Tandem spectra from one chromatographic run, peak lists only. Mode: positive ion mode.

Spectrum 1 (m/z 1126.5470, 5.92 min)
x=83.0497 y=72 | x=111.0443 y=147 | x=127.0754 y=46 | x=129.0547 y=49 | x=155.0701 y=999 | x=156.0734 y=106 | x=173.0807 y=229 | x=199.0962 y=31 |
x=217.1068 y=207 | x=261.1329 y=40 | x=389.1803 y=44 | x=433.2061 y=52

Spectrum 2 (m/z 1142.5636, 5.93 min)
x=83.0497 y=67 | x=111.0443 y=154 | x=127.0755 y=40 | x=129.0547 y=46 | x=155.0702 y=999 | x=156.0735 y=83 | x=173.0808 y=249 | x=199.0963 y=36 |
x=217.1069 y=229 | x=261.1331 y=49 | x=389.1803 y=49 | x=433.2067 y=56

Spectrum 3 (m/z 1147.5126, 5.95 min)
x=83.0505 y=85 | x=89.0609 y=28 | x=111.0384 y=30 | x=111.0455 y=132 | x=129.0563 y=72 | x=155.0701 y=914 | x=156.0758 y=103 | x=173.0806 y=200 |
x=217.1069 y=233 | x=219.0797 y=179 | x=220.0825 y=31 | x=261.1383 y=30 | x=433.2134 y=58 | x=1147.5144 y=999

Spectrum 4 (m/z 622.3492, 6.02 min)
x=89.0602 y=65 | x=103.0757 y=999 | x=104.0790 y=54 | x=111.0443 y=59 | x=133.0858 y=36 | x=147.0471 y=52 | x=147.1014 y=268 | x=155.0701 y=270 |
x=169.0345 y=69 | x=173.0808 y=99 | x=183.0501 y=94 | x=195.0502 y=283 | x=196.0506 y=36 | x=217.1067 y=105 | x=221.0656 y=90 | x=223.0632 y=36 |
x=225.0425 y=88 | x=237.0788 y=75 | x=255.0894 y=30 | x=265.0913 y=41 | x=605.2801 y=58

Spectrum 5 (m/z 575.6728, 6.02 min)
x=89.0602 y=62 | x=95.0163 y=30 | x=103.0757 y=999 | x=104.0790 y=53 | x=111.0443 y=30 | x=133.0859 y=33 | x=147.0471 y=37 | x=147.1014 y=243 |
x=155.0701 y=89 | x=169.0345 y=54 | x=173.0807 y=38 | x=183.0502 y=123 | x=195.0502 y=224 | x=196.0538 y=34 | x=209.0655 y=40 | x=217.1068 y=31 |
x=221.0656 y=71 | x=225.0425 y=69 | x=237.0790 y=72 | x=265.0917 y=35 | x=268.9777 y=32

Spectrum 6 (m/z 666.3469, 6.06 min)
x=83.0496 y=64 | x=89.0602 y=47 | x=95.0163 y=32 | x=103.0757 y=573 | x=104.0790 y=32 | x=111.0443 y=152 | x=127.0754 y=43 | x=129.0546 y=45 |
x=147.0471 y=76 | x=147.1014 y=140 | x=155.0701 y=999 | x=156.0734 y=91 | x=173.0807 y=263 | x=195.0500 y=34 | x=199.0962 y=33 | x=217.1068 y=298 |
x=218.1101 y=36 | x=237.0789 y=72 | x=255.0893 y=31 | x=389.1801 y=45 | x=433.2063 y=35 | x=605.2798 y=43 | x=649.3057 y=338 | x=650.3091 y=142

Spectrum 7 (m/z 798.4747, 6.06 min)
x=87.0445 y=43 | x=89.0602 y=501 | x=103.0757 y=867 | x=104.0790 y=41 | x=111.0443 y=69 | x=123.0806 y=112 | x=133.0859 y=395 | x=147.1014 y=364 |
x=155.0701 y=282 | x=173.0808 y=91 | x=177.1120 y=137 | x=217.1068 y=88 | x=219.0762 y=239 | x=341.1487 y=34 | x=397.2117 y=999 | x=398.2149 y=289 |
x=429.2689 y=213 | x=430.2732 y=54 | x=441.2377 y=64

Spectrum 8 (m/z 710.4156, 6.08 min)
x=87.0445 y=34 | x=89.0602 y=448 | x=103.0757 y=999 | x=104.0789 y=54 | x=111.0443 y=62 | x=123.0805 y=87 | x=133.0859 y=352 | x=147.0470 y=43 |
x=147.1014 y=395 | x=155.0701 y=254 | x=173.0807 y=81 | x=177.1120 y=114 | x=217.1068 y=67 | x=219.0761 y=176 | x=341.1493 y=31 | x=341.2165 y=410 |
x=342.2200 y=73 | x=397.2117 y=792 | x=398.2149 y=222 | x=441.2371 y=48

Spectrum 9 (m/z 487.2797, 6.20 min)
x=83.0861 y=49 | x=89.0602 y=33 | x=103.0757 y=100 | x=123.0806 y=999 | x=124.0838 y=86 | x=155.0701 y=65 | x=175.0501 y=113 | x=193.0607 y=612 |
x=194.0641 y=53 | x=297.1228 y=144 | x=298.1264 y=32 | x=315.1335 y=337 | x=316.1363 y=55 | x=371.1964 y=48 | x=411.2274 y=274 | x=412.2303 y=85

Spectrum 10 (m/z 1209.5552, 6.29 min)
x=83.0505 y=87 | x=111.0443 y=166 | x=127.0754 y=49 | x=129.0546 y=63 | x=155.0701 y=999 | x=156.0734 y=85 | x=173.0807 y=346 | x=199.0966 y=34 |
x=217.1067 y=228 | x=389.1799 y=79 | x=433.2059 y=40

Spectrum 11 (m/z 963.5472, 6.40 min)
x=103.0756 y=34 | x=111.0442 y=36 | x=155.0700 y=188 | x=173.0805 y=53 | x=217.1067 y=40 | x=349.1879 y=153 | x=350.1910 y=34 | x=393.1778 y=550 |
x=394.1808 y=129 | x=493.2665 y=999 | x=494.2696 y=318

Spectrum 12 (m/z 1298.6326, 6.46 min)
x=83.0497 y=75 | x=101.0600 y=34 | x=111.0443 y=188 | x=127.0754 y=42 | x=129.0546 y=77 | x=155.0701 y=999 | x=156.0734 y=75 | x=173.0807 y=330 |
x=199.0961 y=33 | x=217.1068 y=232 | x=389.1801 y=58 | x=433.2064 y=43

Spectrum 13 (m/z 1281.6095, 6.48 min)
x=83.0496 y=86 | x=101.0601 y=38 | x=111.0442 y=223 | x=127.0753 y=47 | x=129.0546 y=89 | x=155.0701 y=999 | x=156.0734 y=76 | x=173.0807 y=333 |
x=199.0962 y=32 | x=217.1068 y=227 | x=227.1275 y=31 | x=389.1801 y=66 | x=433.2063 y=41

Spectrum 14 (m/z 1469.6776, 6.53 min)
x=83.0496 y=76 | x=111.0442 y=161 | x=127.0753 y=47 | x=129.0546 y=52 | x=155.0701 y=999 | x=156.0733 y=60 | x=173.0806 y=237 | x=199.0963 y=33 |
x=217.1067 y=224 | x=389.1797 y=54 | x=433.2062 y=46

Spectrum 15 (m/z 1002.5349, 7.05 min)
x=87.0445 y=34 | x=89.0602 y=111 | x=95.0164 y=37 | x=103.0757 y=999 | x=104.0789 y=44 | x=133.0684 y=32 | x=133.0861 y=49 | x=147.0471 y=61 |
x=147.1015 y=190 | x=155.0701 y=113 | x=173.0807 y=33 | x=268.9780 y=80 | x=283.0301 y=231 | x=284.0306 y=58 | x=285.0090 y=277 | x=285.0443 y=35 |
x=286.0100 y=75 | x=297.0457 y=994 | x=298.0463 y=260 | x=299.0430 y=66 | x=301.0405 y=71 | x=303.0193 y=65 | x=309.0450 y=55 | x=341.0718 y=44

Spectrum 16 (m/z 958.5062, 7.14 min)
x=89.0602 y=94 | x=103.0757 y=802 | x=104.0791 y=41 | x=107.0525 y=41 | x=111.0441 y=30 | x=133.0682 y=48 | x=133.0858 y=53 | x=147.0471 y=37 |
x=147.1015 y=173 | x=155.0702 y=133 | x=268.9778 y=72 | x=283.0300 y=263 | x=284.0305 y=58 | x=285.0092 y=252 | x=285.0449 y=47 | x=286.0100 y=63 |
x=297.0456 y=999 | x=298.0461 y=270 | x=299.0433 y=72 | x=301.0410 y=47 | x=303.0184 y=74 | x=309.0455 y=58

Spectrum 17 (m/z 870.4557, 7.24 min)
x=89.0602 y=92 | x=95.0163 y=35 | x=103.0757 y=823 | x=104.0789 y=35 | x=133.0678 y=39 | x=133.0857 y=49 | x=147.0469 y=39 | x=147.1014 y=163 |
x=155.0700 y=64 | x=193.0972 y=37 | x=268.9779 y=45 | x=283.0300 y=212 | x=284.0305 y=49 | x=285.0093 y=192 | x=285.0447 y=42 | x=286.0099 y=48 |
x=297.0457 y=999 | x=298.0462 y=286 | x=299.0430 y=90 | x=301.0405 y=61 | x=303.0179 y=41 | x=309.0452 y=50 | x=341.0720 y=34

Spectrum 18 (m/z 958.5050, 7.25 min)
x=89.0602 y=102 | x=95.0164 y=44 | x=103.0757 y=960 | x=104.0789 y=43 | x=111.0443 y=43 | x=133.0859 y=59 | x=147.0471 y=63 | x=147.1015 y=209 |
x=155.0701 y=190 | x=173.0809 y=42 | x=217.1071 y=37 | x=268.9779 y=57 | x=283.0301 y=236 | x=284.0302 y=62 | x=285.0093 y=250 | x=285.0444 y=43 |
x=286.0104 y=61 | x=297.0456 y=999 | x=298.0463 y=283 | x=299.0430 y=69 | x=301.0405 y=80 | x=303.0184 y=59 | x=309.0444 y=40 | x=341.0719 y=53

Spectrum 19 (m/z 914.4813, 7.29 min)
x=89.0601 y=79 | x=95.0162 y=31 | x=103.0757 y=897 | x=104.0789 y=47 | x=133.0859 y=45 | x=147.0471 y=47 | x=147.1014 y=174 | x=155.0701 y=60 |
x=268.9772 y=58 | x=283.0299 y=220 | x=284.0302 y=55 | x=285.0088 y=199 | x=285.0446 y=31 | x=286.0098 y=49 | x=297.0456 y=999 | x=298.0462 y=264 |
x=299.0431 y=73 | x=301.0404 y=69 | x=303.0189 y=52 | x=309.0454 y=50 | x=341.0717 y=50

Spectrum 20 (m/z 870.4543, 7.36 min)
x=89.0602 y=85 | x=103.0757 y=847 | x=104.0790 y=45 | x=111.0443 y=67 | x=133.0859 y=44 | x=147.0469 y=44 | x=147.1014 y=174 | x=155.0701 y=313 |
x=173.0808 y=72 | x=217.1067 y=72 | x=268.9782 y=48 | x=283.0299 y=205 | x=284.0305 y=49 | x=285.0093 y=176 | x=285.0450 y=39 | x=286.0095 y=46 |
x=297.0456 y=999 | x=298.0462 y=269 | x=299.0432 y=79 | x=301.0404 y=52 | x=303.0177 y=38 | x=309.0446 y=38 | x=341.0716 y=51

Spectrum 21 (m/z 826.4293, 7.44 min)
x=89.0602 y=92 | x=95.0163 y=44 | x=103.0757 y=910 | x=104.0790 y=49 | x=133.0857 y=46 | x=147.0472 y=63 | x=147.1015 y=183 | x=155.0699 y=36 |
x=268.9784 y=40 | x=283.0302 y=163 | x=284.0304 y=42 | x=285.0094 y=150 | x=285.0448 y=34 | x=286.0098 y=39 | x=297.0457 y=999 | x=298.0464 y=287 |
x=299.0424 y=86 | x=301.0407 y=57 | x=303.0185 y=43 | x=309.0458 y=32 | x=341.0722 y=47

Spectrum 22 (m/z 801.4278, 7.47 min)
x=87.0447 y=9 | x=91.0587 y=6 | x=95.0163 y=11 | x=103.0757 y=174 | x=104.0791 y=17 | x=133.0859 y=16 | x=147.0473 y=15 | x=147.1015 y=35 |
x=155.0701 y=16 | x=219.0791 y=6 | x=225.0462 y=6 | x=281.2473 y=12 | x=344.9824 y=5 | x=359.0285 y=10 | x=801.4266 y=999

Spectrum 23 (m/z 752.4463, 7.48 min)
x=87.0445 y=49 | x=89.0602 y=124 | x=91.0578 y=45 | x=95.0163 y=32 | x=103.0757 y=999 | x=104.0789 y=50 | x=115.0755 y=47 | x=117.0911 y=41 |
x=133.0859 y=65 | x=147.0471 y=102 | x=147.1014 y=274 | x=159.1014 y=41 | x=181.0708 y=31 | x=191.0731 y=41 | x=207.0865 y=54 | x=221.0840 y=60 |
x=239.0946 y=324 | x=240.0954 y=70 | x=251.1125 y=40 | x=752.4448 y=75

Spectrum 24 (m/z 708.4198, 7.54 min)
x=87.0445 y=37 | x=89.0601 y=97 | x=91.0578 y=39 | x=103.0757 y=999 | x=104.0789 y=52 | x=115.0755 y=43 | x=117.0911 y=33 | x=133.0859 y=58 |
x=147.0471 y=114 | x=147.1014 y=279 | x=159.1015 y=43 | x=181.0708 y=35 | x=191.0731 y=51 | x=207.0865 y=51 | x=221.0839 y=55 | x=239.0946 y=283 |
x=240.0951 y=69 | x=251.1124 y=47 | x=263.1117 y=30 | x=708.4188 y=74

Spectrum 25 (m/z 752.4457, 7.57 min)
x=87.0445 y=45 | x=89.0602 y=113 | x=91.0578 y=31 | x=103.0757 y=999 | x=104.0790 y=46 | x=115.0755 y=48 | x=117.0911 y=43 | x=133.0859 y=68 |
x=147.0471 y=104 | x=147.1014 y=268 | x=159.1014 y=40 | x=191.0732 y=48 | x=207.0866 y=48 | x=221.0839 y=58 | x=239.0946 y=320 | x=240.0954 y=70 |
x=251.1127 y=41 | x=752.4453 y=83

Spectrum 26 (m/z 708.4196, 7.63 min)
x=87.0445 y=35 | x=89.0602 y=98 | x=91.0578 y=30 | x=103.0757 y=999 | x=104.0789 y=51 | x=115.0755 y=39 | x=133.0859 y=57 | x=147.0471 y=111 |
x=147.1014 y=269 | x=159.1014 y=43 | x=181.0708 y=31 | x=191.0732 y=50 | x=207.0864 y=55 | x=221.0839 y=52 | x=239.0946 y=292 | x=240.0954 y=65 |
x=251.1125 y=53 | x=263.1121 y=33 | x=708.4188 y=84

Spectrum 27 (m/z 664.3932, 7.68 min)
x=87.0445 y=30 | x=89.0602 y=87 | x=103.0757 y=999 | x=104.0790 y=56 | x=115.0755 y=40 | x=133.0859 y=44 | x=147.0471 y=128 | x=147.1014 y=238 |
x=159.1017 y=37 | x=181.0708 y=42 | x=191.0731 y=44 | x=207.0865 y=63 | x=221.0838 y=52 | x=239.0946 y=266 | x=240.0953 y=65 | x=251.1123 y=53 |
x=664.3940 y=68

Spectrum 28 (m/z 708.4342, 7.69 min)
x=87.0445 y=43 | x=89.0602 y=160 | x=91.0579 y=58 | x=95.0163 y=38 | x=103.0757 y=999 | x=104.0790 y=67 | x=115.0755 y=31 | x=117.0911 y=35 |
x=133.0859 y=97 | x=147.0471 y=81 | x=147.1014 y=259 | x=159.1013 y=31 | x=191.0732 y=31 | x=207.0864 y=39 | x=221.0840 y=70 | x=239.0946 y=381 |
x=240.0952 y=88 | x=251.1126 y=35 | x=299.0612 y=421 | x=300.0619 y=385 | x=301.0589 y=260 | x=302.0598 y=36

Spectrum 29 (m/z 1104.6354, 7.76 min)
x=89.0602 y=41 | x=95.0173 y=32 | x=103.0757 y=999 | x=104.0802 y=50 | x=115.0757 y=36 | x=147.0490 y=88 | x=147.1014 y=294 | x=159.1037 y=35 |
x=181.0736 y=76 | x=191.0760 y=45 | x=207.0864 y=88 | x=225.0426 y=100 | x=251.1168 y=56

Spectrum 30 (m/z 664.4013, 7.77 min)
x=87.0445 y=42 | x=89.0602 y=177 | x=91.0578 y=67 | x=95.0163 y=42 | x=103.0757 y=999 | x=104.0790 y=65 | x=115.0755 y=32 | x=133.0859 y=103 |
x=147.0471 y=108 | x=147.1014 y=261 | x=191.0729 y=41 | x=207.0865 y=40 | x=221.0838 y=77 | x=239.0947 y=461 | x=240.0955 y=112 | x=241.0915 y=36 |
x=251.1124 y=39 | x=281.0504 y=31 | x=299.0612 y=472 | x=300.0619 y=409 | x=301.0589 y=284 | x=302.0593 y=40 | x=664.3992 y=43

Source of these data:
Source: Homo sapiens
Instrument: Q Exactive
Preparation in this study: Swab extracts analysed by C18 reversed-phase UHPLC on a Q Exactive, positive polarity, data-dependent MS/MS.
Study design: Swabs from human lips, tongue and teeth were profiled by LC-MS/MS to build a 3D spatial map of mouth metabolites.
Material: mouth swab
Method: C18 RP-UHPLC, Q Exactive, positive mode
Title: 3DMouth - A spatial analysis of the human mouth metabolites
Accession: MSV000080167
